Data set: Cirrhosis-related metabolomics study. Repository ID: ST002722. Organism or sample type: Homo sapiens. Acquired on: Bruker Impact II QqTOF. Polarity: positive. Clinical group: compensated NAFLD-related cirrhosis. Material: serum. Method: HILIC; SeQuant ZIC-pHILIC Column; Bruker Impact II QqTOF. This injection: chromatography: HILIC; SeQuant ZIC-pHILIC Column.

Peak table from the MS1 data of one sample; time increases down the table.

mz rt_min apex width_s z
261.181 8.07 2.1e4 8 1
118.086 8.16 1.5e6 13 1
235.165 8.16 1.5e5 13 1
182.101 8.16 1.4e4 13 1
352.245 8.16 9.8e3 11 -
469.325 8.16 4.3e3 11 1
245.077 8.25 5.6e3 14 -
209.055 8.25 3.2e3 14 -
130.085 8.34 3.7e4 11 1
84.081 8.34 3.5e3 11 -
317.208 8.38 2.7e3 12 -
160.095 8.59 6.5e3 9 -
261.145 8.59 2.8e3 15 -
138.054 8.67 6.1e4 10 1
148.095 8.67 4.4e3 13 -
146.080 8.75 1.2e4 10 -
104.071 8.76 4.8e4 10 1
166.084 8.95 7.0e5 15 1
120.080 8.95 3.9e5 15 1
149.058 8.95 1.7e4 15 -
103.055 8.95 8.2e3 15 1
131.048 8.95 7.1e3 15 -
162.111 8.95 7.1e3 12 -
229.154 9.00 1.2e4 18 1
107.050 9.00 3.1e3 15 -
116.070 9.05 1.8e6 15 1
70.065 9.05 1.2e5 12 1
212.094 9.05 6.8e4 30 1
231.133 9.05 1.8e4 12 -
327.160 9.05 1.3e4 15 1
138.051 9.05 8.9e3 12 -
813.849 9.10 5.1e3 12 2
148.095 9.20 2.2e4 12 -
74.024 9.20 4.5e3 12 -
698.788 9.20 3.4e3 15 2
707.303 9.20 3.3e3 15 2
200.127 9.25 4.8e3 15 -
130.085 9.30 2.8e5 12 1
150.056 9.30 2.6e5 15 1
133.030 9.30 6.7e4 15 1
104.053 9.30 5.2e4 15 1
119.015 9.30 5.2e4 12 -
758.570 9.30 1.8e4 39 1
136.041 9.30 1.4e4 12 -
84.081 9.30 7.6e3 12 -
281.114 9.30 7.4e3 15 -
102.055 9.30 5.0e3 12 -
341.174 9.30 3.9e3 12 -
132.100 9.35 9.1e5 18 1
86.097 9.35 4.1e5 18 1
189.121 9.35 1.8e4 12 -
352.173 9.35 1.6e4 12 -
703.577 9.35 1.0e4 36 1
786.599 9.35 6.5e3 36 1
784.584 9.35 4.9e3 39 1
810.601 9.35 3.1e3 36 1
223.092 9.40 6.9e4 12 -
354.188 9.40 2.8e4 12 -
209.091 9.40 2.2e4 12 1
782.568 9.40 9.1e3 39 1
192.064 9.40 8.9e3 12 1
760.583 9.40 8.8e3 39 1
229.118 9.40 3.8e3 18 1
750.847 9.40 3.7e3 12 1
175.106 9.45 6.4e4 12 -
134.080 9.45 8.5e3 9 -
312.166 9.45 6.1e3 18 -
118.086 9.50 8.5e5 9 1
182.079 9.50 5.9e5 9 1
188.069 9.50 3.9e5 9 -
72.081 9.50 3.1e5 9 -
165.053 9.50 1.2e5 9 1
136.074 9.50 9.7e4 9 -
186.111 9.50 4.3e4 9 -
585.272 9.50 3.8e4 12 1
258.110 9.50 3.4e4 12 -
123.043 9.50 2.2e4 9 -
162.110 9.55 1.5e6 9 -
114.066 9.55 7.8e5 9 -
246.206 9.55 1.7e5 9 -
198.096 9.55 1.0e5 15 1
122.096 9.55 4.3e4 15 -
104.071 9.55 3.7e4 9 -
229.155 9.55 1.7e4 12 -
603.793 9.55 1.7e4 9 2
358.369 9.55 5.3e3 9 -
298.348 9.55 4.4e3 9 -
85.029 9.55 4.3e3 15 -
129.101 9.55 4.0e3 15 -
194.116 9.55 3.7e3 15 -
144.100 9.55 2.6e3 18 -
180.085 9.60 4.5e4 15 1
162.074 9.60 4.8e3 12 -
127.038 9.60 3.4e3 33 -
143.117 9.60 2.7e3 15 -
104.108 9.65 3.1e5 9 -
132.075 9.65 2.4e5 15 1
154.057 9.70 5.8e3 9 -
129.065 9.75 1.1e5 12 1
83.061 9.75 3.4e3 12 -
203.051 9.80 2.7e4 18 1
166.051 9.80 1.0e4 15 -
383.117 9.80 8.0e3 18 1
152.036 9.80 7.5e3 12 -
88.040 9.80 3.7e3 15 -
126.101 9.80 3.2e3 15 -
90.055 9.85 1.6e5 12 1
163.058 9.85 2.2e4 15 1
145.048 9.85 1.1e4 15 -
270.118 9.85 8.6e3 12 -
116.070 9.90 3.2e3 18 -
733.333 9.90 2.9e3 18 2
169.034 9.95 5.8e4 12 1
134.080 9.95 1.3e4 12 -
212.095 9.95 6.2e3 21 1
120.065 10.00 1.4e5 12 1
102.055 10.00 2.4e4 12 -
74.060 10.00 2.2e4 12 -
169.056 10.10 1.5e4 13 -
205.129 10.18 2.7e3 7 -
293.147 10.21 4.1e3 10 -
147.074 10.22 1.0e6 12 1
130.048 10.22 6.2e5 12 1
84.045 10.22 3.1e4 12 1
101.071 10.22 2.3e4 12 1
118.060 10.22 1.5e4 11 -
713.067 10.32 2.0e4 18 1
711.071 10.32 1.5e4 21 1
76.039 10.32 1.1e4 9 -
607.062 10.32 1.1e4 17 1
605.064 10.32 1.1e4 17 -
660.065 10.32 9.3e3 18 -
717.062 10.32 8.4e3 21 1
709.073 10.32 8.1e3 18 1
606.064 10.32 7.9e3 17 -
658.068 10.32 7.8e3 18 1
198.096 10.32 6.9e3 15 -
662.062 10.32 5.9e3 18 1
656.071 10.32 5.1e3 17 1
603.067 10.32 4.6e3 18 -
792.572 10.32 4.2e3 17 -
180.085 10.32 4.1e3 29 -
793.571 10.32 3.9e3 17 -
499.058 10.32 3.9e3 18 -
794.567 10.32 3.9e3 15 1
497.061 10.32 3.6e3 18 -
177.041 10.32 3.3e3 21 -
791.573 10.32 3.2e3 17 -
113.107 10.32 2.9e3 15 -
446.055 10.32 2.9e3 17 1
739.569 10.32 2.9e3 17 -
179.039 10.32 2.9e3 17 -
790.575 10.32 2.6e3 15 -
604.067 10.37 4.9e3 17 -
137.069 10.37 4.9e3 14 -
150.075 10.37 3.1e3 11 -
552.062 10.37 3.0e3 21 -
501.054 10.37 2.9e3 17 -
126.021 10.42 4.3e4 11 1
87.055 10.51 1.4e4 12 -
116.034 10.51 6.9e3 12 -
176.101 10.51 2.0e5 9 1
159.074 10.51 1.3e5 12 1
133.059 10.51 1.1e5 12 1
113.071 10.51 1.0e4 14 -
116.070 10.51 3.5e3 17 -
115.086 10.51 3.1e3 12 -
148.058 10.56 2.8e5 12 1
102.055 10.56 2.4e4 12 -
84.044 10.56 1.3e4 12 -
106.050 10.61 4.7e4 15 1
280.140 10.61 1.3e4 18 -
170.090 10.61 9.9e3 39 1
212.094 10.61 8.8e3 17 1
177.085 10.61 8.7e3 15 1
162.074 10.61 4.5e3 12 -
155.040 10.61 4.3e3 12 -
88.039 10.61 4.3e3 20 -
170.041 10.61 2.9e3 9 -
223.092 10.66 1.3e4 18 1
262.129 10.66 5.6e3 18 1
294.156 10.66 5.5e3 18 1
310.116 10.66 2.8e3 15 -
128.031 10.66 2.7e3 12 -
276.119 10.71 2.7e4 12 -
288.075 10.71 9.0e3 12 -
278.647 10.71 3.5e3 12 -
287.651 10.71 3.4e3 9 -
234.096 10.71 3.1e3 14 -
252.108 10.71 2.8e3 21 -
328.140 10.71 2.6e3 20 -
309.130 10.75 1.3e4 30 -
574.294 10.75 3.8e3 15 1
134.043 10.80 6.6e3 15 -
263.086 10.80 3.2e3 13 -
198.096 10.93 4.2e3 11 -
203.051 10.97 8.8e3 11 1
383.117 10.97 4.7e3 9 1
98.976 11.13 2.8e3 26 -
241.031 12.03 1.0e4 15 1
110.071 12.48 5.1e3 46 -
157.078 12.48 2.7e3 45 -
178.057 12.51 2.6e3 36 -
178.057 12.54 2.6e3 36 -
156.075 12.67 3.0e4 47 -
111.055 12.67 3.0e3 90 -
133.026 12.76 3.0e4 10 -
315.233 12.76 3.4e3 17 1
310.193 12.81 3.0e3 14 -
170.090 13.01 7.0e3 33 -
156.075 13.07 2.9e4 67 1
178.057 13.39 3.1e3 75 -
246.206 13.50 2.6e3 198 -
203.149 14.49 8.9e3 22 -
189.158 14.61 5.6e3 18 -
161.126 15.39 5.8e3 15 1
83.022 15.39 3.3e3 74 -
309.166 15.79 5.2e3 24 -
295.150 16.01 3.8e3 12 1
147.111 16.15 2.0e5 18 1
293.219 16.15 5.7e3 18 1
169.093 16.15 4.1e3 21 -
129.101 16.17 3.8e3 18 -
130.085 16.18 6.4e4 18 1
84.081 16.18 6.3e3 19 1
133.096 16.59 6.0e4 17 1
116.070 16.59 3.4e4 17 1
115.086 16.59 8.9e3 20 -
265.186 16.59 3.0e3 17 -
70.065 16.59 3.0e3 14 -
155.077 16.60 2.6e3 23 -
189.133 16.67 8.0e3 20 1
118.085 16.74 5.8e3 387 1
83.021 16.96 2.9e3 17 -
175.117 17.05 3.7e4 18 1
140.066 17.05 2.6e3 9 -
486.976 17.10 6.7e3 12 -
404.974 17.10 2.9e3 12 -
197.099 17.15 7.0e3 18 1
568.980 17.15 3.9e3 15 -
650.982 17.15 3.6e3 18 1
814.986 17.15 3.2e3 12 -
732.986 17.15 3.2e3 15 -
219.081 17.20 7.5e3 18 1
706.001 17.20 3.6e3 51 -
788.003 17.25 3.7e3 51 -
419.993 17.25 2.7e3 54 1
500.992 17.35 2.9e4 60 1
418.989 17.40 2.0e4 57 -
754.010 17.40 1.2e4 45 1
172.977 17.40 1.1e4 57 -
90.977 17.40 5.7e3 65 -
254.983 17.45 3.3e4 54 1
582.995 17.45 1.9e4 60 -
713.009 17.45 1.1e4 45 1
631.006 17.45 5.9e3 48 2
993.010 17.45 5.0e3 48 1
638.014 17.50 1.8e4 36 1
747.001 17.50 1.5e4 54 1
81.031 17.50 1.5e4 65 -
795.010 17.50 1.1e4 42 2
187.008 17.50 8.8e3 27 -
672.007 17.50 8.0e3 48 2
638.515 17.50 6.7e3 39 2
911.006 17.50 6.7e3 48 1
959.016 17.50 6.5e3 36 1
836.514 17.50 5.0e3 42 1
1000.018 17.50 4.6e3 39 1
1000.521 17.50 2.7e3 39 1
186.993 17.55 7.4e5 42 1
515.008 17.55 3.7e5 42 1
433.005 17.55 3.3e5 42 1
597.011 17.55 1.9e5 42 1
679.015 17.55 1.2e5 39 1
351.002 17.55 1.2e5 42 1
761.017 17.55 9.0e4 36 1
843.019 17.55 6.4e4 36 1
925.023 17.55 2.9e4 33 1
720.017 17.55 2.6e4 36 1
884.020 17.55 1.6e4 33 2
829.002 17.55 1.2e4 54 1
802.520 17.55 1.1e4 36 -
966.026 17.55 1.1e4 30 1
720.518 17.55 1.0e4 36 2
105.004 17.55 1.0e4 45 -
918.015 17.55 7.2e3 42 2
925.525 17.55 6.7e3 33 2
966.527 17.55 5.7e3 30 1
754.511 17.55 5.2e3 45 -
959.517 17.55 3.5e3 39 -
597.514 17.55 3.0e3 36 -
268.999 17.60 1.1e6 36 1
104.992 17.60 8.8e5 51 1
802.018 17.60 2.6e4 36 1
664.999 17.60 1.6e4 57 -
761.519 17.60 1.2e4 36 2
836.011 17.60 1.0e4 42 -
843.522 17.60 9.8e3 33 2
679.518 17.60 7.6e3 36 -
336.987 17.60 4.5e3 57 -
713.510 17.60 4.4e3 48 1
590.004 17.60 2.8e3 48 -
877.012 17.66 8.7e3 42 -
123.002 17.66 5.5e3 51 -
877.514 17.66 4.3e3 42 1
583.999 17.66 3.4e3 54 -
870.004 17.66 3.0e3 48 1
666.003 17.75 3.1e3 57 1
284.973 18.05 4.8e4 24 1
202.968 18.05 3.7e4 24 1
530.982 18.05 2.8e4 21 1
448.979 18.05 2.6e4 21 1
612.986 18.05 1.8e4 21 1
694.988 18.05 1.3e4 18 1
366.976 18.05 1.3e4 24 1
776.992 18.05 8.1e3 18 1
858.991 18.05 4.6e3 18 1
762.981 18.05 4.4e3 21 -
844.979 18.05 3.2e3 15 -
120.965 18.09 4.6e4 29 1
516.967 18.09 9.2e3 21 1
598.969 18.09 6.0e3 24 1
434.963 18.09 5.7e3 24 1
680.974 18.09 5.2e3 21 -
792.962 18.09 3.4e3 21 1
546.956 18.14 1.4e4 21 1
628.959 18.14 9.2e3 24 1
270.957 18.14 5.8e3 26 -
710.963 18.14 4.9e3 18 1
778.949 18.14 2.8e3 18 1
300.947 18.19 1.5e4 29 1
464.953 18.19 1.3e4 23 1
532.941 18.19 6.9e3 23 1
382.950 18.19 6.7e3 26 1
614.944 18.19 4.6e3 20 1
644.933 18.19 4.3e3 20 1
696.949 18.19 3.2e3 24 -
726.936 18.19 2.6e3 20 1
562.930 18.24 6.3e3 20 1
450.937 18.24 4.6e3 23 -
630.918 18.24 2.7e3 23 -
218.942 18.29 1.4e4 31 1
480.927 18.29 5.4e3 26 1
286.931 18.29 4.0e3 28 -
548.914 18.29 3.8e3 23 -
398.924 18.29 3.0e3 27 -
136.938 18.34 6.7e4 32 1
466.911 18.34 2.7e3 25 -
316.921 18.39 6.1e3 26 1
234.916 18.48 4.1e3 23 -
122.923 18.53 6.6e3 31 -
118.086 22.25 4.3e3 380 -
83.022 22.99 7.1e3 495 -
228.196 27.89 7.7e3 66 1
272.970 29.78 2.7e3 90 -
73.065 29.85 3.2e3 82 -
680.484 30.85 2.6e3 100 -
